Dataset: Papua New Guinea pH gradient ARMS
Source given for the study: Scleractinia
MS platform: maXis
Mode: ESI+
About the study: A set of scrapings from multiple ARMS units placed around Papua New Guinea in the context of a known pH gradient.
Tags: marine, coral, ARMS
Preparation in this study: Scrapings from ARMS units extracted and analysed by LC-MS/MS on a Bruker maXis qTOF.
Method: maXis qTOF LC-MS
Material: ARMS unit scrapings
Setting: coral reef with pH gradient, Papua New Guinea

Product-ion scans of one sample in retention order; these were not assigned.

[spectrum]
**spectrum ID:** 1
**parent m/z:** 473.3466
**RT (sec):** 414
m/z,Intensity
105.113,5.8
121.100,9.1
122.980,7.9
203.089,9.3
346.870,7.3
349.139,6.7
350.244,7.6
439.180,6.4
457.296,12.1
473.347,100.0

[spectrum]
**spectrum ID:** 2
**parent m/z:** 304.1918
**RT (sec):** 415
m/z,Intensity
135.080,49.7
174.006,47.8
182.996,47.8
184.074,100.0
192.962,71.6
226.012,84.5
252.956,50.3
258.023,60.6
275.171,67.1
296.056,51.6

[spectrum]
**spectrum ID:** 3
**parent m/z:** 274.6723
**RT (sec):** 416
m/z,Intensity
104.106,100.0
112.992,68.4
118.921,18.1
162.947,26.6
180.957,37.5
184.072,81.2
192.958,37.8
210.968,37.8
216.977,19.0
258.045,22.3

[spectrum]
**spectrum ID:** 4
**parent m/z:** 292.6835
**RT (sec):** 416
m/z,Intensity
104.106,76.0
131.001,27.8
158.037,34.1
162.943,33.8
180.958,26.3
184.073,100.0
210.966,23.0
228.976,24.5
254.997,38.9
284.177,28.5

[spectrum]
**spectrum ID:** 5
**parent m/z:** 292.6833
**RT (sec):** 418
m/z,Intensity
104.106,55.8
148.036,34.6
184.071,100.0
198.969,49.8
210.968,35.0
226.009,42.8
228.981,55.3
236.983,41.5
254.987,35.0
284.178,50.7

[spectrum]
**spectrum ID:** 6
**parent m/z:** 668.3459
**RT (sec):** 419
m/z,Intensity
104.105,18.2
193.049,15.6
262.919,50.7
366.332,15.8
473.298,27.7
474.336,17.0
508.810,16.4
532.373,100.0
533.391,19.0
598.322,16.7

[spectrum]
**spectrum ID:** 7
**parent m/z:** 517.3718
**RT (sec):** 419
m/z,Intensity
174.945,7.5
198.944,7.7
236.926,6.3
239.041,6.2
440.286,6.1
453.361,7.1
473.292,5.9
499.373,7.1
515.327,6.7
517.369,100.0

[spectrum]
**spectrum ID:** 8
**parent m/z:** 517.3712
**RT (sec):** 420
m/z,Intensity
194.936,7.7
237.113,9.6
249.159,8.1
255.131,9.9
255.160,9.4
291.185,8.3
341.178,8.1
347.233,8.5
457.312,16.1
517.368,100.0

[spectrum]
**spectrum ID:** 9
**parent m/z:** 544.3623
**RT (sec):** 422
m/z,Intensity
104.107,100.0
105.108,18.6
125.000,30.7
184.072,41.8
212.052,15.1
262.922,14.3
323.210,15.6
485.300,84.9
486.303,32.7
544.362,25.2

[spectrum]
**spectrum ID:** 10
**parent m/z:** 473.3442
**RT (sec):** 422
m/z,Intensity
107.966,12.8
158.958,8.1
200.061,10.6
205.088,12.5
222.240,9.3
275.007,12.1
365.134,8.4
404.249,10.3
431.284,9.5
473.346,100.0

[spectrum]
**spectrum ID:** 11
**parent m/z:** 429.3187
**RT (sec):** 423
m/z,Intensity
150.056,8.1
158.965,7.4
206.925,8.4
226.943,6.9
275.202,7.7
301.142,7.4
303.162,8.4
312.295,7.8
371.148,9.6
429.317,100.0

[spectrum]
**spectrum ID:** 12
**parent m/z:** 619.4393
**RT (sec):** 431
m/z,Intensity
107.970,16.3
158.964,13.0
256.131,13.5
262.918,14.8
326.237,14.2
346.200,13.2
361.167,17.6
402.247,14.5
484.175,14.2
619.438,100.0

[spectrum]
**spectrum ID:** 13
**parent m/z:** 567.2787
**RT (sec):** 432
m/z,Intensity
104.105,16.5
107.085,18.6
158.967,24.0
161.098,16.8
194.931,18.0
281.180,18.0
333.226,19.5
372.207,18.6
491.308,17.4
567.280,100.0

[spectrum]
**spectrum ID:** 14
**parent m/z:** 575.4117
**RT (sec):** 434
m/z,Intensity
244.165,12.3
288.911,9.6
288.935,12.3
292.165,11.7
329.831,10.2
368.908,12.3
421.826,9.8
514.336,18.8
573.359,12.7
575.409,100.0

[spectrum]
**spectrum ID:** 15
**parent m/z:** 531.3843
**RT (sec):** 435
m/z,Intensity
158.965,9.6
174.948,8.6
205.076,8.2
224.130,8.2
274.921,10.9
355.823,9.5
473.305,19.7
475.303,9.9
524.502,9.6
531.386,100.0

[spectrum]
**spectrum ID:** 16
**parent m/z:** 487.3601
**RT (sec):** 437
m/z,Intensity
95.082,5.5
107.966,5.1
194.074,6.1
197.986,5.3
209.078,5.6
243.941,5.1
305.160,5.6
414.821,5.2
457.434,6.5
487.361,100.0

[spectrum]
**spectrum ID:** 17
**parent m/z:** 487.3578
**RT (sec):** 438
m/z,Intensity
190.121,10.0
219.074,7.9
223.119,8.7
230.900,8.1
236.131,7.9
401.182,8.1
427.321,8.6
450.996,9.0
485.218,7.6
487.361,100.0

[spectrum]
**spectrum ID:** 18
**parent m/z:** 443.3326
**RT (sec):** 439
m/z,Intensity
97.066,6.1
181.082,7.3
211.129,6.3
261.141,7.9
311.293,5.9
312.309,6.7
327.831,5.9
352.367,6.9
370.243,6.1
443.332,100.0

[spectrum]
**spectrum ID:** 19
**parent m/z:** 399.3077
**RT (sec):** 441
m/z,Intensity
128.955,8.1
130.997,9.0
135.002,9.0
181.021,8.5
189.016,10.4
194.941,11.5
253.197,8.1
254.148,8.1
268.864,7.7
399.307,100.0

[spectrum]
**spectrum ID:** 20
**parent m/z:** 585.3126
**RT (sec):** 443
m/z,Intensity
198.972,37.6
199.968,12.7
215.069,15.1
216.980,23.2
262.930,12.9
305.904,12.0
382.429,15.4
495.275,17.8
583.354,18.5
585.317,100.0

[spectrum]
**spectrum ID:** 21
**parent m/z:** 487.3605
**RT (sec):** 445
m/z,Intensity
173.082,13.6
199.127,17.2
200.950,19.2
220.937,18.3
224.942,15.0
304.894,16.9
377.769,14.7
449.316,13.9
471.356,13.3
487.359,100.0

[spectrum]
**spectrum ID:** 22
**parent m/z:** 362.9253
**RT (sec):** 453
m/z,Intensity
127.121,15.2
153.072,19.2
158.964,30.4
171.040,13.9
174.028,14.1
226.953,22.1
240.064,14.4
251.045,100.0
252.083,18.1
335.174,15.2

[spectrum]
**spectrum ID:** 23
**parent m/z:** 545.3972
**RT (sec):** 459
m/z,Intensity
190.920,10.0
227.012,9.0
239.238,8.5
392.881,10.5
459.295,7.9
473.149,9.8
477.262,11.7
480.284,8.9
487.323,12.8
545.404,100.0

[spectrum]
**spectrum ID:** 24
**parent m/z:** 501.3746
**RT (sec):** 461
m/z,Intensity
215.989,18.7
236.926,14.7
253.035,15.3
301.066,17.8
329.181,18.1
364.183,14.7
438.268,15.0
445.270,15.6
467.324,16.0
501.374,100.0

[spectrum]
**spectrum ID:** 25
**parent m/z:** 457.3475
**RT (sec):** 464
m/z,Intensity
261.147,9.2
295.195,13.8
301.266,8.9
313.209,7.6
329.235,7.6
332.225,10.6
353.276,11.3
357.218,8.5
399.311,8.2
457.346,100.0

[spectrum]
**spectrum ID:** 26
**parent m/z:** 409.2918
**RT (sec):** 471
m/z,Intensity
118.976,16.6
149.021,20.2
171.113,15.4
205.074,14.8
213.161,19.6
281.183,15.1
285.145,19.9
299.185,25.2
317.202,100.0
351.191,16.9

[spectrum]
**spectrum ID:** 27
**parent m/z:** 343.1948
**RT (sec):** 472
m/z,Intensity
111.985,17.0
133.031,15.6
133.099,29.4
164.048,22.3
165.024,15.1
166.027,17.9
181.103,21.1
185.129,23.0
242.069,15.6
343.194,100.0

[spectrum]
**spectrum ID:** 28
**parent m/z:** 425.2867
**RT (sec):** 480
m/z,Intensity
115.069,13.8
127.117,11.6
169.122,8.9
288.925,10.9
295.149,16.7
313.221,13.4
385.188,10.9
394.221,10.5
423.238,9.4
425.289,100.0

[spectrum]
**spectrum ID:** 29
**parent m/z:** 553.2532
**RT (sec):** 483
m/z,Intensity
104.106,62.4
158.981,27.6
184.081,22.2
215.066,21.3
220.943,21.3
278.909,21.8
282.916,21.3
292.894,26.8
518.855,23.4
553.255,100.0

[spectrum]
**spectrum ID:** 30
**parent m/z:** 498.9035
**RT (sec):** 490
m/z,Intensity
136.109,20.5
158.963,44.8
173.073,22.6
226.953,100.0
300.889,21.2
364.232,37.7
496.330,41.1
496.752,20.5
496.841,28.6
497.305,21.2

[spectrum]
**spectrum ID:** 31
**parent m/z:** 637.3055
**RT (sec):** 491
m/z,Intensity
104.070,12.4
200.947,12.7
226.949,13.9
243.940,14.5
295.110,12.0
393.027,12.4
525.176,36.7
581.241,100.0
582.245,21.4
637.305,23.3

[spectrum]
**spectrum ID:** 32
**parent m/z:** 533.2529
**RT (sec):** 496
m/z,Intensity
226.959,21.9
262.926,26.2
330.891,17.6
458.103,21.9
473.077,20.9
475.296,18.9
506.249,17.6
515.243,80.7
516.254,63.1
533.251,100.0

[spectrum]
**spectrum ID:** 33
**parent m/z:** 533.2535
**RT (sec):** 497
m/z,Intensity
249.135,22.1
309.215,17.9
461.202,17.6
501.214,16.7
513.244,21.2
515.248,38.5
516.246,43.9
531.229,18.2
531.424,17.3
533.258,100.0

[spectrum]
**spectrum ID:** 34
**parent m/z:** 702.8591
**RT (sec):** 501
m/z,Intensity
173.076,18.3
226.953,100.0
228.953,16.8
289.083,19.2
294.938,34.4
362.920,22.9
437.182,20.1
443.122,17.7
443.931,18.6
553.882,18.0

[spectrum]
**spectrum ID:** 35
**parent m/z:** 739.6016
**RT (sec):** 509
m/z,Intensity
123.042,8.8
146.992,8.6
226.955,8.1
265.963,8.0
378.301,8.1
381.296,100.0
381.992,7.7
382.299,55.6
383.297,10.9
712.851,10.1

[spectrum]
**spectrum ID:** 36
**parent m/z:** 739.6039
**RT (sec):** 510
m/z,Intensity
184.073,11.2
226.954,21.9
243.940,18.9
246.936,11.6
262.924,11.2
330.915,11.9
381.293,100.0
382.299,36.1
472.889,12.3
736.475,12.6

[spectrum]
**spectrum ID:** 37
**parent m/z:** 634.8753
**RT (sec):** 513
m/z,Intensity
158.962,24.7
159.118,21.2
200.945,15.9
226.951,100.0
227.955,15.9
274.215,20.3
309.074,16.2
381.214,15.6
407.311,18.5
430.912,15.3

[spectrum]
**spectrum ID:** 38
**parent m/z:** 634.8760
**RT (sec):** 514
m/z,Intensity
119.085,13.9
135.039,12.8
158.963,43.5
200.948,13.9
226.949,100.0
232.897,16.8
316.965,15.7
335.974,15.7
379.270,14.7
565.833,12.5

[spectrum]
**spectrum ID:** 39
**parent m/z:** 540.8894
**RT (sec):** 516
m/z,Intensity
104.107,16.1
174.949,12.4
200.953,100.0
226.947,16.4
245.080,15.3
336.932,15.0
427.232,12.1
443.153,14.8
443.824,13.5
481.264,13.2

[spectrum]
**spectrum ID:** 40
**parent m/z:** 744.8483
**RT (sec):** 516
m/z,Intensity
200.953,31.1
226.952,53.5
251.143,16.4
336.927,27.1
385.238,100.0
386.236,23.6
413.279,17.9
472.897,28.0
530.864,20.8
708.472,23.9

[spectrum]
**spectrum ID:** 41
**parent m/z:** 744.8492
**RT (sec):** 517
m/z,Intensity
226.951,25.3
336.922,12.9
385.234,100.0
385.273,11.5
387.243,10.0
430.912,16.4
469.928,9.8
472.898,14.0
540.902,16.8
676.869,10.0

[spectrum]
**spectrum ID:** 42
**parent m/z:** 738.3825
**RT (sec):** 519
m/z,Intensity
158.960,28.1
226.946,11.6
264.927,13.2
337.943,18.7
362.919,16.2
381.289,17.4
385.229,12.6
398.898,11.3
548.248,17.7
738.387,100.0

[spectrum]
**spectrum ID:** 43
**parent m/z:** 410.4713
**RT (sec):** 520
m/z,Intensity
95.088,9.9
187.224,7.7
219.049,7.9
224.154,5.9
242.283,5.2
272.915,6.6
301.134,5.1
315.100,6.3
408.271,6.6
410.469,100.0

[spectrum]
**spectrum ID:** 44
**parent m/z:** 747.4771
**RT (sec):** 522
m/z,Intensity
200.950,34.9
201.962,13.6
226.950,20.2
243.937,13.6
270.972,13.8
336.928,39.1
385.237,100.0
386.239,23.4
404.289,13.8
463.820,15.6

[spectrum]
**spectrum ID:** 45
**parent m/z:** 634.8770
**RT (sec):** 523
m/z,Intensity
104.107,11.5
135.002,13.1
200.948,11.3
226.950,100.0
250.156,11.7
260.057,15.1
299.121,14.4
455.304,12.6
555.412,11.9
567.828,12.2

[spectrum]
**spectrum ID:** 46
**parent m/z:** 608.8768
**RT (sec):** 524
m/z,Intensity
200.950,100.0
249.162,11.1
265.957,12.0
267.195,14.3
273.174,14.5
338.946,11.1
501.198,11.8
512.912,10.7
518.585,13.6
607.361,12.7

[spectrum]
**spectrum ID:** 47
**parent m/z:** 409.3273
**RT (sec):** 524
m/z,Intensity
120.007,76.9
128.101,72.3
186.214,90.8
230.932,66.2
235.192,93.8
303.279,100.0
326.146,75.4
367.185,100.0
370.855,81.5
391.190,87.7

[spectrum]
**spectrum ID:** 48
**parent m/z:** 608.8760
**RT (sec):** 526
m/z,Intensity
197.978,19.6
200.953,100.0
226.953,17.5
242.919,13.4
338.874,14.5
366.234,16.1
421.222,16.4
543.358,14.0
576.360,16.9
576.878,18.5

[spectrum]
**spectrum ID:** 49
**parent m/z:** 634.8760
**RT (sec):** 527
m/z,Intensity
158.967,36.2
159.964,11.3
226.953,100.0
270.171,11.5
294.873,11.1
295.940,10.9
430.900,11.1
566.333,11.9
598.393,12.9
619.347,11.5

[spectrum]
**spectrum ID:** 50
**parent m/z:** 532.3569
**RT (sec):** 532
m/z,Intensity
133.084,14.9
135.001,9.8
200.962,13.7
226.949,9.2
268.931,9.2
325.062,12.1
327.924,10.0
430.923,11.5
475.303,12.3
532.360,100.0

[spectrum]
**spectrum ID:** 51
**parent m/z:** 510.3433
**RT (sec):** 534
m/z,Intensity
200.953,12.2
214.988,12.5
226.954,14.6
239.961,18.2
242.930,13.3
288.933,12.5
445.390,16.8
471.331,15.2
476.860,14.6
510.347,100.0

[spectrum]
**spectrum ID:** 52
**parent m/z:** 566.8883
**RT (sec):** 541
m/z,Intensity
158.965,35.6
174.954,14.4
195.098,15.2
195.118,17.2
205.120,19.0
226.952,100.0
294.927,14.7
362.860,14.7
366.901,14.9
397.230,16.7

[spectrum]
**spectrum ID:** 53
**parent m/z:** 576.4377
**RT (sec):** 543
m/z,Intensity
198.057,19.1
239.971,21.4
404.425,100.0
405.428,18.4
406.434,30.9
422.436,55.7
423.444,29.7
502.401,21.2
558.425,30.9
576.437,49.8

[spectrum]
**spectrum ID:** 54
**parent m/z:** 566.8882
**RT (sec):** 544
m/z,Intensity
133.103,7.4
142.083,10.2
157.104,8.0
158.965,21.2
226.952,100.0
227.954,10.0
228.968,19.2
251.174,8.1
299.914,7.3
303.055,9.2

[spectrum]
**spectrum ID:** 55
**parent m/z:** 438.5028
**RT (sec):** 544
m/z,Intensity
186.225,8.9
212.235,8.2
214.250,16.8
259.105,6.8
267.091,6.8
301.211,7.9
371.167,7.7
373.202,6.5
375.239,7.6
438.502,100.0

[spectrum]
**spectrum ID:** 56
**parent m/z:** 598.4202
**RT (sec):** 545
m/z,Intensity
145.997,10.1
176.991,41.5
195.003,11.9
475.417,10.7
537.366,10.7
538.366,8.6
555.378,100.0
556.382,33.0
557.384,10.5
598.413,20.4

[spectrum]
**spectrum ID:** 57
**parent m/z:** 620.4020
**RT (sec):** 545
m/z,Intensity
167.977,27.6
200.955,10.1
530.316,8.6
559.348,57.1
560.347,16.6
560.406,10.3
561.345,23.3
562.387,9.9
577.368,9.3
620.399,100.0

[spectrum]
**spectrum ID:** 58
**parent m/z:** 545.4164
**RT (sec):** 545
m/z,Intensity
158.959,15.3
200.948,11.3
213.957,14.0
226.958,14.6
279.154,14.4
343.298,14.0
357.153,11.0
528.356,12.6
543.305,12.4
545.410,100.0

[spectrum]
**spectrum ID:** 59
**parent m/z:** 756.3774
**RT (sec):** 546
m/z,Intensity
158.965,25.9
226.949,26.9
265.966,19.1
270.982,16.4
310.934,18.8
485.234,17.0
620.398,100.0
621.409,24.4
622.429,23.5
624.883,16.7

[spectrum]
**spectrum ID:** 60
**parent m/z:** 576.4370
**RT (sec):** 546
m/z,Intensity
155.009,25.2
198.054,11.5
404.421,100.0
405.425,31.2
422.436,46.2
423.441,12.7
502.399,29.0
558.420,31.3
559.427,10.9
576.436,34.7

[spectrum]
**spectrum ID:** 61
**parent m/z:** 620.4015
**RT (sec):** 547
m/z,Intensity
167.976,100.0
194.090,17.7
200.947,18.8
226.944,20.8
337.925,18.8
559.353,67.2
560.344,28.7
561.369,24.6
584.370,18.8
620.402,65.5

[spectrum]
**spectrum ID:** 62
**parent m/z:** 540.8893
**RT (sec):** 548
m/z,Intensity
129.985,15.5
160.969,11.4
174.952,14.0
200.952,100.0
226.949,10.2
249.147,11.6
263.164,14.3
266.958,12.1
283.266,12.8
406.906,12.8

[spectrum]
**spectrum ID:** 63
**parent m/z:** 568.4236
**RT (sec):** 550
m/z,Intensity
106.072,21.1
145.102,27.1
158.964,100.0
159.115,29.7
173.135,27.4
183.119,46.3
211.156,22.3
223.146,28.0
226.952,95.2
229.010,20.9

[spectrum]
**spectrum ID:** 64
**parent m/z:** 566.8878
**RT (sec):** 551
m/z,Intensity
158.964,39.5
159.113,6.7
169.109,6.9
171.113,11.3
185.131,6.5
209.130,10.0
226.950,100.0
227.155,6.9
270.196,7.1
286.167,6.7

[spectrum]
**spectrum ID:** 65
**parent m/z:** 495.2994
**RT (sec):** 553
m/z,Intensity
157.079,3.3
158.962,12.8
184.891,4.2
222.083,4.4
226.952,5.1
277.097,5.2
357.143,4.2
359.256,3.7
432.877,3.8
495.299,100.0

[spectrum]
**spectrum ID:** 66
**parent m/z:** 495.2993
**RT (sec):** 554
m/z,Intensity
148.954,6.9
155.068,5.8
158.964,24.2
185.889,5.4
226.953,10.9
263.168,5.7
284.149,5.6
483.254,6.0
484.528,5.2
495.300,100.0

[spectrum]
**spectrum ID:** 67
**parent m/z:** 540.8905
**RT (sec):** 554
m/z,Intensity
200.952,100.0
202.960,13.4
216.940,16.3
242.942,12.9
263.165,14.1
362.857,14.4
372.889,12.7
458.288,12.2
498.283,12.7
538.611,13.7

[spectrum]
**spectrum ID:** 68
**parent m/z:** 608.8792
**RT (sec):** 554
m/z,Intensity
200.954,60.0
226.957,25.8
291.201,13.5
336.929,100.0
337.927,13.1
404.917,42.6
405.934,14.0
430.910,15.5
472.907,16.6
540.897,13.3

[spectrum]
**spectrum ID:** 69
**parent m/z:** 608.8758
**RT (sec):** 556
m/z,Intensity
158.966,13.8
200.953,100.0
226.953,46.2
241.155,15.3
265.952,14.5
271.113,16.6
294.952,18.4
333.242,14.5
365.131,14.0
451.243,14.0

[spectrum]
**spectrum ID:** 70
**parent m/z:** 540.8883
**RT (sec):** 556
m/z,Intensity
122.945,11.6
129.997,12.1
135.002,12.9
158.965,30.5
200.952,100.0
226.958,15.8
233.120,11.2
408.206,11.2
425.223,11.8
538.590,15.1

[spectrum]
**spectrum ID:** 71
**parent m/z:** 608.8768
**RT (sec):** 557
m/z,Intensity
200.951,100.0
226.953,30.2
233.176,12.0
249.181,10.0
270.980,12.2
320.860,16.3
336.922,15.2
430.841,10.2
493.127,10.7
576.368,10.0

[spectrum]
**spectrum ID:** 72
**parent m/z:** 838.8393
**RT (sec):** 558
m/z,Intensity
158.966,11.4
226.950,61.1
288.918,11.4
294.933,21.5
362.923,29.6
363.926,11.2
430.913,100.0
431.909,18.8
498.896,10.8
566.886,13.5

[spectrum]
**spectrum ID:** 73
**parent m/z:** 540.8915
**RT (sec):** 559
m/z,Intensity
173.076,11.0
184.889,13.2
200.951,100.0
266.990,11.4
277.183,12.3
307.136,11.7
320.800,11.9
329.242,10.4
476.242,11.2
539.375,13.8

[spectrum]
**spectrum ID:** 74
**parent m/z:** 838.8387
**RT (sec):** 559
m/z,Intensity
118.972,17.6
158.968,14.0
226.953,53.0
227.961,14.3
362.927,95.7
430.914,100.0
431.907,13.3
498.900,49.2
566.866,14.0
634.877,13.5

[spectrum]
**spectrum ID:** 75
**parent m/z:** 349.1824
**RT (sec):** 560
m/z,Intensity
161.131,17.3
347.219,7.1
349.181,100.0

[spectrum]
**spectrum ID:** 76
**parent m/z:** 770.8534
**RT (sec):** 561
m/z,Intensity
123.939,17.8
158.970,16.6
160.971,18.1
226.951,100.0
294.937,24.4
362.922,68.8
430.909,44.4
431.910,18.9
502.860,17.5
505.881,18.1

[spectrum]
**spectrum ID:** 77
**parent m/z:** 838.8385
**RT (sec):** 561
m/z,Intensity
158.962,17.7
164.125,15.5
226.950,45.1
272.891,14.4
362.921,97.3
430.911,100.0
498.885,22.6
498.897,14.7
566.891,24.2
634.884,14.7

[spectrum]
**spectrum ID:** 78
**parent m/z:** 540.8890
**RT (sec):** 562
m/z,Intensity
129.990,14.9
197.973,14.6
200.773,17.7
200.950,100.0
223.112,12.1
226.949,15.9
254.277,12.3
297.038,14.6
336.923,13.4
362.930,15.4

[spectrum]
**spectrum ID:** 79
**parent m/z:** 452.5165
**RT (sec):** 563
m/z,Intensity
179.068,11.1
200.953,11.1
214.245,10.9
222.171,10.4
242.286,11.3
360.292,9.7
413.256,9.7
413.285,14.1
449.061,16.0
452.518,100.0

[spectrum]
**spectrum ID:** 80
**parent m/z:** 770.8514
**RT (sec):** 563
m/z,Intensity
158.963,18.1
226.951,100.0
294.936,25.8
362.925,27.2
362.976,20.2
363.929,21.0
404.918,11.9
430.914,37.4
498.896,15.8
634.865,16.4

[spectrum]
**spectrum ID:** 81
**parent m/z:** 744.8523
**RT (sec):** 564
m/z,Intensity
200.952,55.2
226.951,70.6
268.932,19.3
294.944,18.3
336.926,100.0
404.925,37.3
446.873,18.3
472.902,18.6
479.201,19.3
742.470,27.4

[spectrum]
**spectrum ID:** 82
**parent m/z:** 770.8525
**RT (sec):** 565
m/z,Intensity
133.968,9.1
184.068,10.2
226.951,67.9
281.938,10.7
294.938,19.0
336.928,9.0
362.925,100.0
430.910,40.9
431.908,12.0
505.857,9.3

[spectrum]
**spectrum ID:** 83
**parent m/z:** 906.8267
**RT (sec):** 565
m/z,Intensity
135.002,18.2
226.952,31.3
362.926,59.0
430.916,100.0
431.908,14.5
498.902,45.9
498.961,16.8
566.890,51.0
702.866,16.2
767.354,18.8

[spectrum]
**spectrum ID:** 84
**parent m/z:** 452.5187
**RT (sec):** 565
m/z,Intensity
90.975,10.1
140.149,8.0
199.999,9.2
200.957,10.1
214.255,8.2
217.947,9.0
227.159,8.3
235.135,8.5
413.270,9.4
452.518,100.0

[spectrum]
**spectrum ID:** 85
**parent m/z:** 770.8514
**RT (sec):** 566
m/z,Intensity
158.962,13.0
226.950,100.0
294.933,25.0
362.926,65.5
363.933,23.0
403.320,13.5
430.909,42.9
431.919,12.8
561.236,13.0
667.038,15.5

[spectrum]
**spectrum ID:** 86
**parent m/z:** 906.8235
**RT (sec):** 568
m/z,Intensity
158.963,21.7
226.953,38.2
227.960,18.7
362.925,60.7
430.918,100.0
430.976,19.2
485.177,16.4
498.901,39.0
499.921,21.4
566.883,53.8

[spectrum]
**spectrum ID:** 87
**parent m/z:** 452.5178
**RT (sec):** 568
m/z,Intensity
158.968,10.7
217.077,9.8
223.091,7.8
226.958,14.3
241.110,7.8
250.136,8.8
264.132,7.8
285.198,10.4
343.081,10.4
452.519,100.0

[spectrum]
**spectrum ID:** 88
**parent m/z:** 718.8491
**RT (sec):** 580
m/z,Intensity
158.964,18.3
200.954,23.2
226.950,100.0
243.940,23.9
310.890,15.4
310.926,23.0
336.928,20.0
378.918,26.4
466.534,28.8
647.575,14.9

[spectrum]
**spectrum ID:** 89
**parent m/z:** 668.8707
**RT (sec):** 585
m/z,Intensity
158.962,25.1
226.948,100.0
270.972,12.4
294.936,14.9
336.924,20.1
394.884,20.1
430.919,19.7
466.531,15.5
530.906,16.4
566.877,29.6

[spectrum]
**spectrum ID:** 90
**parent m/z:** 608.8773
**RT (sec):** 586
m/z,Intensity
158.963,11.2
197.980,12.9
200.952,100.0
202.958,16.9
226.950,40.4
265.966,13.2
334.958,10.5
336.925,18.6
337.849,11.3
430.929,11.2

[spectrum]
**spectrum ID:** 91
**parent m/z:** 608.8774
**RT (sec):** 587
m/z,Intensity
200.952,100.0
200.988,13.8
201.953,11.9
226.951,34.6
242.919,10.0
249.163,10.3
268.938,15.9
336.928,14.2
362.925,10.7
403.202,10.3

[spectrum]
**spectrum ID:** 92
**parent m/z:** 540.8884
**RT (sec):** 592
m/z,Intensity
187.092,9.0
200.952,100.0
201.962,10.5
226.951,32.0
268.948,8.0
272.258,10.9
322.134,8.2
337.867,8.6
485.313,9.2
497.282,8.4

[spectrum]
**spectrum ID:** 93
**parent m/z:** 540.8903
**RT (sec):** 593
m/z,Intensity
158.963,20.9
200.952,100.0
202.954,10.6
226.951,22.9
265.959,11.7
298.918,14.5
310.928,12.5
368.350,10.4
475.308,11.7
508.268,11.7

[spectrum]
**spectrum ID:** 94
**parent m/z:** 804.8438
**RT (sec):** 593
m/z,Intensity
226.951,100.0
255.110,15.7
362.923,33.5
430.911,34.1
441.289,16.2
466.524,16.2
498.898,47.8
532.842,16.5
566.877,20.0
770.855,20.3

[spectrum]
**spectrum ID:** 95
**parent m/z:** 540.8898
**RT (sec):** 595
m/z,Intensity
130.021,13.2
159.005,13.6
201.001,100.0
227.005,57.2
266.027,22.6
268.999,12.7
337.006,61.9
339.026,14.1
363.022,22.1
405.014,14.8

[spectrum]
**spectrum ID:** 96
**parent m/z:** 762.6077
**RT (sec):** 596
m/z,Intensity
295.083,18.1
353.067,21.4
421.094,18.3
422.095,19.0
564.810,20.4
582.823,100.0
583.830,63.1
584.829,19.6
600.843,64.3
601.843,31.8

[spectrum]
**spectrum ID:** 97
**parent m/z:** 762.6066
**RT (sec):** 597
m/z,Intensity
159.046,19.0
227.059,18.3
295.076,19.0
363.100,20.1
421.089,24.2
516.108,17.6
582.823,76.9
583.830,29.6
600.844,100.0
601.844,75.8

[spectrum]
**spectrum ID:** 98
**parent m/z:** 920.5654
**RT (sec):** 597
m/z,Intensity
91.020,16.3
159.038,16.3
227.059,39.7
243.042,19.5
311.049,15.3
363.094,25.3
567.160,23.2
784.957,100.0
785.975,36.3
786.982,51.3

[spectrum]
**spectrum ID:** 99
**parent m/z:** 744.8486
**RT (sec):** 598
m/z,Intensity
159.042,18.7
201.047,19.4
227.060,40.3
271.099,21.6
337.087,58.7
405.111,100.0
470.154,18.4
473.133,62.5
541.151,44.8
609.170,22.5

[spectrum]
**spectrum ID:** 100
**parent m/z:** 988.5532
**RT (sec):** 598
m/z,Intensity
227.063,61.1
327.376,20.9
448.126,31.1
541.154,21.9
583.163,26.8
652.194,21.6
719.203,23.2
784.972,100.0
785.969,48.7
786.993,21.2
